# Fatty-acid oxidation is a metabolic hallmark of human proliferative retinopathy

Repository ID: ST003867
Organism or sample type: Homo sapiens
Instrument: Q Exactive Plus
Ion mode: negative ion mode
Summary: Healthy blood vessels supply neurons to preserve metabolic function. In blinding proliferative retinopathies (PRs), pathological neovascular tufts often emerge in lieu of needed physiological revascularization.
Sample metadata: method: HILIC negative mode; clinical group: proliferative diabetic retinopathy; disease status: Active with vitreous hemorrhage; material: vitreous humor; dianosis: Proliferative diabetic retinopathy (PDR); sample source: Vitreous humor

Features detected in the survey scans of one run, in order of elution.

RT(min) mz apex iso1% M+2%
13.71 120.022 2.8e5 - -
13.73 172.951 4.3e5 - -
13.73 120.022 2.9e5 - -
13.74 76.970 1.5e6 - -
13.74 141.017 1.6e6 - -
13.74 314.929 1.4e5 - -
13.75 89.024 1.2e6 - -
13.76 313.931 5.9e5 - -
13.76 115.004 1.5e5 - -
13.76 173.962 1.4e5 - -
13.77 120.022 3.0e5 - -
13.78 141.017 1.6e6 - -
13.78 89.024 1.3e6 - -
13.78 88.988 1.6e5 - -
13.78 115.004 1.4e5 - -
13.81 76.970 1.6e6 - -
13.81 89.024 1.3e6 - -
13.81 136.991 4.2e5 - -
13.81 172.951 3.8e5 - -
13.83 116.929 3.5e5 - -
13.83 365.556 2.4e5 - -
13.85 120.022 2.4e5 - -
13.85 76.970 1.7e6 - -
13.85 95.980 4.8e5 - -
13.85 136.991 4.3e5 - -
13.85 96.977 3.4e5 - -
13.85 213.707 1.8e5 - -
13.85 228.705 1.4e5 - -
13.86 199.044 2.0e5 - -
13.87 243.034 5.0e5 51 -
13.87 212.065 2.1e5 - -
13.87 237.030 2.0e5 46 -
13.88 228.370 2.9e5 - -
13.88 172.951 4.3e5 - -
13.89 76.970 1.6e6 - -
13.89 233.978 2.7e5 - -
13.89 410.084 6.3e5 19 -
13.89 108.996 2.7e5 - -
13.89 117.019 1.6e5 - -
13.90 76.970 1.8e6 - -
13.90 155.947 8.2e5 - -
13.92 212.065 2.2e5 - -
13.92 172.964 4.4e5 - -
13.92 212.083 2.2e5 - -
13.92 95.980 5.3e5 - -
13.92 410.585 3.4e5 - -
13.93 156.999 1.7e5 - -
13.94 141.017 1.6e6 - -
13.94 89.024 1.4e6 - -
13.94 365.054 5.7e5 - -
13.94 273.053 2.5e5 - -
13.94 172.951 4.1e5 - -
13.95 76.970 1.7e6 - -
13.96 172.951 3.9e5 - -
13.96 364.562 1.8e5 - -
13.99 173.962 1.8e5 - -
14.00 89.024 1.7e6 - -
14.00 136.991 4.5e5 - -
14.00 156.001 2.5e5 - -
14.00 258.390 1.5e5 - -
14.02 76.970 1.4e6 - -
14.02 141.017 1.5e6 - -
14.03 172.952 4.3e5 - -
14.03 108.996 3.9e5 - -
14.05 76.970 1.5e6 - -
14.05 141.017 1.6e6 - -
14.05 175.954 2.2e5 - -
14.08 136.991 4.2e5 - -
14.08 172.951 4.0e5 - -
14.08 212.066 2.2e5 - -
14.08 76.970 1.6e6 - -
14.09 96.976 2.7e5 - -
14.09 119.017 3.7e5 - -
14.10 214.082 1.4e5 - -
14.11 119.017 3.4e5 - -
14.11 468.286 3.4e5 - -
14.11 175.051 1.3e5 - -
14.11 108.996 4.7e5 - -
14.12 172.952 3.8e5 - -
14.12 173.009 3.0e5 - -
14.12 310.036 2.5e5 - -
14.12 212.065 2.1e5 - -
14.13 434.300 1.7e5 - -
14.13 132.996 1.7e5 - -
14.14 141.017 1.6e6 - -
14.14 537.344 2.5e5 - -
14.14 554.372 1.8e5 - -
14.15 425.292 2.8e5 - -
14.15 212.065 2.2e5 - -
14.15 172.950 4.1e5 - -
14.15 313.042 2.1e5 - -
14.16 76.970 1.6e6 - -
14.16 512.331 4.1e5 - -
14.16 467.302 1.4e5 - -
14.19 407.281 7.1e5 - -
14.19 511.328 1.4e6 - -
14.19 315.254 3.6e5 - -
14.19 254.020 1.4e5 - -
14.19 175.050 1.3e5 - -
14.24 76.970 1.4e6 - -
14.24 108.996 7.0e5 - -
14.24 433.297 6.3e5 - -
14.24 307.098 6.0e5 - -
14.25 390.255 1.7e5 - -
14.25 286.105 1.6e5 - -
14.25 493.318 1.6e5 31 -
14.25 485.313 5.1e5 - -
14.25 175.035 1.5e5 - -
14.26 76.970 1.6e6 - -
14.26 121.030 2.0e5 - -
14.27 173.962 1.4e5 - -
14.27 212.065 2.8e5 - -
14.28 119.017 4.0e5 - -
14.28 141.017 1.6e6 - -
14.28 76.970 1.5e6 - -
14.29 364.239 1.7e5 - -
14.30 172.951 3.6e5 - -
14.30 105.019 3.0e5 - -
14.30 233.155 1.9e5 - -
14.30 365.223 1.6e5 - -
14.30 599.381 1.3e5 - -
14.31 494.302 3.1e5 - -
14.33 141.017 1.6e6 - -
14.33 281.249 1.8e5 - -
14.33 449.292 1.7e5 - -
14.33 108.996 6.6e5 - -
14.33 172.951 3.6e5 - -
14.33 214.082 1.4e5 - -
14.34 76.970 1.5e6 - -
14.35 408.284 1.4e5 - -
14.37 76.970 1.3e6 - -
14.37 141.011 1.6e5 - -
14.38 172.951 3.9e5 - -
14.38 212.065 2.7e5 - -
14.38 366.053 2.0e5 10 -
14.38 173.962 1.3e5 - -
14.38 76.970 1.4e6 - -
14.38 497.276 1.6e5 - -
14.38 352.038 4.5e5 - -
14.38 235.954 4.3e5 - -
14.38 175.051 1.6e5 - -
14.41 76.970 1.4e6 - -
14.41 250.145 1.3e5 - -
14.41 274.060 5.2e5 8 -
14.41 514.303 2.9e5 - -
14.43 172.951 3.0e5 - -
14.46 76.970 1.0e6 - -
14.49 177.040 7.6e5 - -
14.49 265.148 5.9e5 12 4
14.49 175.035 1.5e5 - -
14.49 173.962 1.4e5 - -
14.49 199.170 1.5e5 - -
14.50 141.017 1.7e6 - -
14.50 172.951 3.4e5 - -
14.50 172.950 3.1e5 - -
14.50 337.206 2.0e5 12 -
14.53 175.035 1.4e5 - -
14.53 277.184 1.3e5 14 -
14.54 175.051 1.5e5 - -
14.54 311.169 2.8e5 22 -
14.55 86.000 4.4e5 - -
14.55 119.017 4.0e5 - -
14.56 108.996 8.4e5 - -
14.56 492.286 1.6e5 - -
14.56 325.185 3.2e5 22 -
14.59 293.180 4.3e5 17 -
14.59 227.202 8.4e5 17 -
14.60 86.000 4.5e5 - -
14.60 305.216 4.1e5 19 -
14.60 339.200 3.3e5 23 -
14.61 319.232 2.4e5 21 -
14.62 76.970 1.2e6 - -
14.63 307.195 1.6e5 - -
14.65 177.040 7.1e5 - -
14.65 86.000 5.1e5 - -
14.65 76.970 1.2e6 - -
14.66 108.996 8.3e5 - -
14.66 175.037 1.6e5 - -
14.66 220.065 1.5e5 - -
14.66 250.145 3.1e5 18 -
14.67 241.217 1.8e5 - -
14.67 76.970 1.2e6 - -
14.68 175.050 1.5e5 - -
14.70 281.249 3.8e5 - -
14.70 172.951 2.8e5 - -
14.70 175.035 1.5e5 - -
14.72 108.996 6.9e5 - -
14.72 175.051 1.4e5 - -
14.74 86.000 5.5e5 - -
14.75 172.951 2.6e5 - -
14.76 175.036 1.6e5 - -
14.78 121.030 1.9e5 - -
14.78 116.072 1.6e5 - -
14.80 283.264 1.4e6 19 1
14.80 130.087 1.4e5 - -
14.81 76.970 5.7e5 - -
14.81 105.989 2.8e5 - -
14.81 211.065 4.5e5 - -
14.83 90.028 1.4e5 - -
14.83 121.030 2.0e5 - -
14.84 86.000 6.6e5 - -
14.84 156.013 9.9e5 - -
14.85 175.036 1.4e5 - -
14.85 172.951 2.4e5 - -
14.86 76.970 5.6e5 - -
14.86 175.051 1.5e5 - -
14.87 115.040 2.1e5 - -
14.91 86.000 6.7e5 - -
14.91 108.996 6.0e5 - -
14.91 172.951 2.4e5 - -
14.94 86.000 6.7e5 - -
14.94 172.951 2.7e5 - -
14.94 175.037 1.5e5 - -
14.98 172.952 2.2e5 - -
15.01 108.996 1.3e6 - -
15.01 86.000 7.0e5 - -
15.02 76.970 1.3e6 - -
15.02 212.065 2.8e5 - -
15.05 119.017 4.1e5 - -
15.05 76.970 1.2e6 - -
15.08 89.024 1.7e6 - -
15.09 172.952 2.5e5 - -
15.10 177.040 8.4e5 - -
15.10 175.051 1.6e5 - -
15.11 89.024 1.5e6 - -
15.12 172.950 2.6e5 - -
15.12 175.035 1.6e5 - -
15.12 119.017 5.1e5 - -
15.15 175.036 1.5e5 - -
15.16 212.061 1.7e5 - -
15.17 175.037 1.7e5 - -
15.18 95.980 4.0e5 - -
15.20 177.040 8.1e5 - -
15.20 105.989 3.2e5 - -
15.22 212.061 1.7e5 - -
15.23 175.035 1.7e5 - -
15.24 89.024 1.3e6 - -
15.24 90.986 8.8e5 - -
15.24 172.951 2.3e5 - -
15.24 175.037 1.8e5 - -
15.26 141.017 1.8e6 7 -
15.26 168.963 1.2e6 - -
15.26 90.986 1.0e6 - -
15.26 78.967 1.6e5 - -
15.26 119.017 5.9e5 3 -
15.27 177.040 8.9e5 - -
15.30 141.017 1.6e6 - -
15.30 175.035 1.7e5 - -
15.31 110.993 2.3e5 - -
15.33 89.024 1.3e6 - -
15.34 177.040 9.2e5 - -
15.34 75.009 1.6e5 - -
15.34 90.986 1.2e6 - -
15.36 110.993 3.0e5 - -
15.36 175.037 1.9e5 - -
15.37 86.000 6.4e5 - -
15.37 286.105 1.6e5 - -
15.37 175.050 1.9e5 - -
15.37 141.001 1.4e5 - -
15.38 212.061 2.4e5 - -
15.39 75.009 1.5e5 - -
15.40 286.046 1.4e5 - -
15.40 90.986 1.5e6 - -
15.40 119.017 6.5e5 - -
15.40 172.950 2.1e5 - -
15.40 175.035 2.0e5 - -
15.41 141.001 1.5e5 - -
15.42 78.967 1.7e5 - -
15.43 110.993 3.2e5 - -
15.43 96.977 3.1e5 - -
15.43 175.037 1.8e5 - -
15.44 141.017 1.4e6 - -
15.44 175.051 2.2e5 - -
15.46 89.024 1.2e6 - -
15.47 110.993 3.2e5 - -
15.47 287.044 1.4e5 - -
15.49 78.967 1.7e5 - -
15.49 175.050 2.4e5 - -
15.49 75.009 2.1e5 - -
15.50 89.025 9.7e5 - -
15.50 96.977 2.7e5 - -
15.50 141.001 1.5e5 - -
15.53 89.024 1.4e6 - -
15.54 141.017 1.6e6 - -
15.54 119.017 7.7e5 - -
15.55 96.977 2.7e5 - -
15.55 212.059 1.7e5 - -
15.57 141.017 1.3e6 - -
15.58 172.950 1.6e5 - -
15.58 109.996 6.7e5 - -
15.58 175.035 2.3e5 - -
15.60 141.001 1.8e5 - -
15.61 352.858 1.4e5 - -
15.61 110.993 4.6e5 - -
15.61 175.051 1.9e5 - -
15.63 175.036 2.0e5 - -
15.63 175.037 1.9e5 - -
15.63 172.951 1.6e5 - -
15.64 96.977 2.7e5 - -
15.65 212.062 3.7e5 - -
15.66 109.996 7.6e5 - -
15.67 110.993 4.6e5 - -
15.67 89.024 1.4e6 - -
15.67 141.001 1.7e5 - -
15.68 175.051 2.2e5 - -
15.68 212.092 1.9e5 - -
15.69 177.040 1.1e6 - -
15.69 78.967 1.8e5 - -
15.70 89.024 1.3e6 - -
15.70 109.996 7.4e5 - -
15.70 175.037 2.0e5 - -
15.70 172.966 1.4e5 - -
15.71 141.001 1.8e5 - -
15.72 109.996 7.5e5 - -
15.72 172.950 1.4e5 - -
15.74 110.993 6.2e5 - -
15.74 96.977 2.9e5 - -
15.74 209.074 1.9e5 - -
15.75 141.017 1.4e6 - -
15.75 78.967 2.0e5 - -
15.75 212.061 3.4e5 - -
15.75 175.035 2.2e5 - -
15.77 175.051 2.1e5 - -
15.78 89.024 1.4e6 - -
15.78 78.967 2.1e5 - -
15.79 175.035 2.1e5 - -
15.79 110.993 4.8e5 - -
15.81 175.036 1.8e5 - -
15.83 175.035 1.9e5 - -
15.83 78.967 2.0e5 - -
15.85 89.024 1.3e6 - -
15.86 175.051 1.7e5 - -
15.86 78.967 1.9e5 - -
15.87 119.017 8.5e5 - -
15.87 110.993 6.0e5 - -
15.87 175.036 2.5e5 - -
15.87 141.017 1.5e6 - -
15.87 169.018 3.8e5 - -
15.87 157.123 2.9e5 - -
15.87 172.950 1.5e5 - -
15.88 89.025 1.1e6 - -
15.89 177.040 1.0e6 - -
15.91 89.024 1.4e6 - -
15.91 141.001 1.8e5 - -
15.92 96.977 2.9e5 - -
15.93 141.001 1.5e5 - -
15.93 175.051 1.9e5 - -
15.94 249.038 1.5e5 - -
15.95 110.993 6.0e5 - -
15.96 78.967 2.0e5 - -
15.97 89.024 1.3e6 - -
